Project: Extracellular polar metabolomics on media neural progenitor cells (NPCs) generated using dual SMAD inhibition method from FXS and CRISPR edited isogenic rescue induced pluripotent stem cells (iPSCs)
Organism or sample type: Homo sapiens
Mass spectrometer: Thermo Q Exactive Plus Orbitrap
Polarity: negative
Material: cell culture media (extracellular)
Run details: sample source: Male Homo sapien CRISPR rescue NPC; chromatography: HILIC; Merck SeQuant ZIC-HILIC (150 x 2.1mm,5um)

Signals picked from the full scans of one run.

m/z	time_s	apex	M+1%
132.019	926	1.2e5	-
134.041	926	8.0e4	-
167.045	927	5.9e4	-
94.983	928	1.2e5	-
97.003	928	9.5e4	-
76.003	928	7.9e4	-
115.014	928	7.7e4	-
94.040	928	6.9e4	-
162.041	928	6.5e4	-
339.200	930	1.5e5	-
622.825	930	6.3e4	42
114.935	931	9.4e4	-
102.027	934	7.5e4	-
467.869	937	1.0e5	-
640.836	937	1.4e5	-
545.847	937	5.9e4	-
76.003	939	6.7e4	-
219.088	939	6.0e4	-
118.021	940	6.2e4	-
564.855	940	1.6e5	-
72.008	943	5.9e4	-
466.870	944	3.9e5	-
94.003	944	1.9e5	-
98.035	944	8.8e4	-
84.019	944	8.6e4	-
177.041	944	8.0e4	-
79.029	944	7.7e4	-
94.040	944	6.8e4	-
141.029	944	6.3e4	-
220.084	944	6.2e4	-
487.876	945	9.4e4	-
133.051	946	5.1e5	-
132.019	946	1.1e5	-
203.093	946	9.9e4	-
185.046	946	9.3e4	-
137.046	946	8.5e4	-
165.077	946	7.7e4	-
167.057	946	7.3e4	-
91.039	946	7.2e4	-
189.041	946	7.0e4	-
218.068	946	6.3e4	-
155.035	946	5.9e4	-
485.880	947	6.7e5	-
562.858	947	6.1e5	-
192.077	947	7.1e4	-
563.858	950	1.9e5	-
153.055	950	7.6e4	-
157.030	950	6.3e4	-
150.055	950	6.2e4	-
486.877	952	5.1e5	-
177.902	953	7.2e4	-
122.060	956	7.3e4	-
468.866	956	7.9e4	-
137.046	957	1.1e5	-
104.024	957	6.3e4	-
126.030	957	6.3e4	-
94.040	957	6.2e4	-
170.081	957	6.1e4	-
133.050	959	4.9e5	-
76.003	959	9.0e4	-
123.038	959	6.8e4	-
212.057	959	6.6e4	-
74.992	960	4.1e5	-
207.051	960	6.0e4	-
94.976	962	1.1e5	-
274.891	962	9.2e4	-
152.071	962	7.2e4	-
107.049	962	6.2e4	-
194.898	963	7.6e4	-
194.896	965	9.5e4	-
134.041	965	6.7e4	-
116.923	965	6.5e4	-
170.081	965	6.4e4	-
133.050	966	4.7e5	-
74.992	968	4.0e5	-
133.051	970	4.7e5	-
117.045	970	7.1e4	-
110.975	970	6.2e4	-
215.093	970	6.0e4	-
116.923	976	8.1e4	-
123.030	976	7.4e4	-
79.029	976	7.2e4	-
74.989	976	6.1e4	-
116.931	979	8.7e4	-
220.083	979	5.9e4	-
218.068	983	8.1e4	-
217.073	985	1.0e5	-
